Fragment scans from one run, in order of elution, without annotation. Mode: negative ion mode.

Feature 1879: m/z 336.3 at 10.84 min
(195.7, 4)
(336.3, 100)

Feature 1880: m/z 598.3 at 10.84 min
(283.0, 17)
(407.3, 8)
(533.4, 100)
(534.3, 9)
(534.4, 33)
(535.4, 18)
(536.4, 10)
(537.4, 8)
(550.5, 8)
(579.3, 13)

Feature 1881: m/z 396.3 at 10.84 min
(336.3, 100)

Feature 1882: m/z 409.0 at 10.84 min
(389.2, 81)
(389.3, 100)
(390.3, 86)
(409.3, 91)

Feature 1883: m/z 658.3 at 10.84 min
(514.3, 100)
(515.3, 34)
(534.3, 32)
(578.3, 59)
(593.3, 58)
(598.3, 32)
(611.3, 59)
(612.3, 37)
(612.3, 36)
(614.5, 36)

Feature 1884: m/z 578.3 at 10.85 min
(283.0, 100)
(534.4, 40)

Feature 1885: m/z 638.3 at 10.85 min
(161.1, 42)
(283.0, 100)
(494.3, 43)
(578.3, 41)
(578.3, 63)
(598.3, 23)

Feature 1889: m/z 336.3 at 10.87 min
(336.3, 100)

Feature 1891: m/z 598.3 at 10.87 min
(241.2, 4)
(283.0, 4)
(533.4, 100)
(534.4, 35)
(535.3, 5)
(535.4, 11)
(538.5, 11)
(579.3, 4)
(598.3, 5)

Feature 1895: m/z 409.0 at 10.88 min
(389.3, 100)
(390.3, 51)

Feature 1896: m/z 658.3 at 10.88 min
(126.9, 44)
(283.0, 100)
(312.3, 33)
(358.3, 33)
(514.3, 49)
(578.3, 55)
(593.3, 36)
(611.3, 70)
(613.3, 45)
(656.4, 40)

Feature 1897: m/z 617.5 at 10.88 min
(363.2, 100)
(364.2, 32)
(365.2, 11)
(531.4, 92)
(532.4, 33)
(533.4, 12)
(601.4, 89)
(602.5, 26)
(603.4, 15)
(617.5, 46)

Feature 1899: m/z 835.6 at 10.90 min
(235.1, 2)
(255.2, 64)
(256.2, 10)
(301.2, 100)
(302.2, 24)
(491.3, 9)
(537.3, 12)
(538.3, 5)
(775.5, 7)
(776.5, 4)

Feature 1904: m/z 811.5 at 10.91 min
(116.9, 14)
(126.9, 72)
(255.2, 9)
(279.2, 12)
(811.5, 100)

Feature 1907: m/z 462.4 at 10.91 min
(112.0, 43)
(124.0, 13)
(166.1, 100)
(167.1, 10)
(184.1, 56)
(462.4, 37)

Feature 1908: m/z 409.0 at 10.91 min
(389.3, 100)
(390.3, 48)
(407.3, 30)
(409.3, 33)

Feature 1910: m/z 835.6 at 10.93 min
(253.1, 4)
(255.2, 49)
(256.2, 7)
(301.2, 100)
(302.2, 19)
(491.3, 8)
(537.3, 12)
(538.3, 3)
(775.5, 7)
(776.5, 3)

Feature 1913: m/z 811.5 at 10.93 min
(116.9, 9)
(121.0, 7)
(126.9, 45)
(227.2, 7)
(251.2, 9)
(255.2, 13)
(303.2, 7)
(811.5, 100)

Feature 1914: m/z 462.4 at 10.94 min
(112.0, 79)
(166.1, 75)
(167.1, 28)
(184.1, 100)
(365.3, 26)
(462.4, 96)

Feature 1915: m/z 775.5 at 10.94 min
(126.9, 10)
(253.2, 5)
(255.2, 62)
(256.2, 11)
(257.2, 7)
(301.2, 100)
(302.2, 20)
(491.3, 5)
(492.3, 5)
(537.3, 5)

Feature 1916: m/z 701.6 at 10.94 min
(312.3, 18)
(313.3, 2)
(476.3, 3)
(641.6, 100)
(642.5, 3)
(642.6, 49)
(643.5, 3)
(643.6, 13)
(644.6, 2)
(701.5, 2)

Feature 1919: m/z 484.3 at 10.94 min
(314.3, 100)

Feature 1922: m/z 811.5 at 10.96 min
(126.9, 23)
(255.2, 5)
(281.2, 5)
(303.2, 5)
(329.3, 5)
(811.5, 100)

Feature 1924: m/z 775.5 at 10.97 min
(115.1, 5)
(116.9, 6)
(126.9, 7)
(253.1, 10)
(255.2, 79)
(256.2, 21)
(301.2, 100)
(302.2, 30)
(491.3, 5)
(537.3, 6)

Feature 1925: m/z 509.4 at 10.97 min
(363.2, 100)
(433.3, 51)
(509.3, 58)

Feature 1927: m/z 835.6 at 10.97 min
(253.1, 3)
(255.2, 52)
(256.2, 7)
(301.2, 100)
(302.2, 20)
(491.3, 6)
(537.3, 11)
(538.3, 4)
(775.5, 7)
(776.5, 4)

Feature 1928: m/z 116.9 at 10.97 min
(100.9, 58)
(116.9, 100)

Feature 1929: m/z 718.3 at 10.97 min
(312.3, 100)
(313.3, 19)
(314.3, 2)
(578.3, 3)
(598.3, 1)

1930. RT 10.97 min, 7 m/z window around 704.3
(312.3, 25)
(409.0, 15)
(641.6, 100)
(642.6, 78)
(643.6, 20)
(644.6, 9)
(701.6, 20)
(702.6, 13)
(703.6, 8)
(704.3, 26)

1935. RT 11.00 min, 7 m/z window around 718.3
(312.3, 100)
(313.3, 22)
(314.3, 3)
(423.0, 8)
(424.0, 1)
(578.3, 2)
(598.3, 3)
(718.3, 12)
(719.3, 3)

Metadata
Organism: Asparagopsis taxiformis
Acquired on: Bruker timsTOF
Sample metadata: sampling year: 2023; time: Summer; material: gametophyte thalli; temp: 28; month: 6
Dataset: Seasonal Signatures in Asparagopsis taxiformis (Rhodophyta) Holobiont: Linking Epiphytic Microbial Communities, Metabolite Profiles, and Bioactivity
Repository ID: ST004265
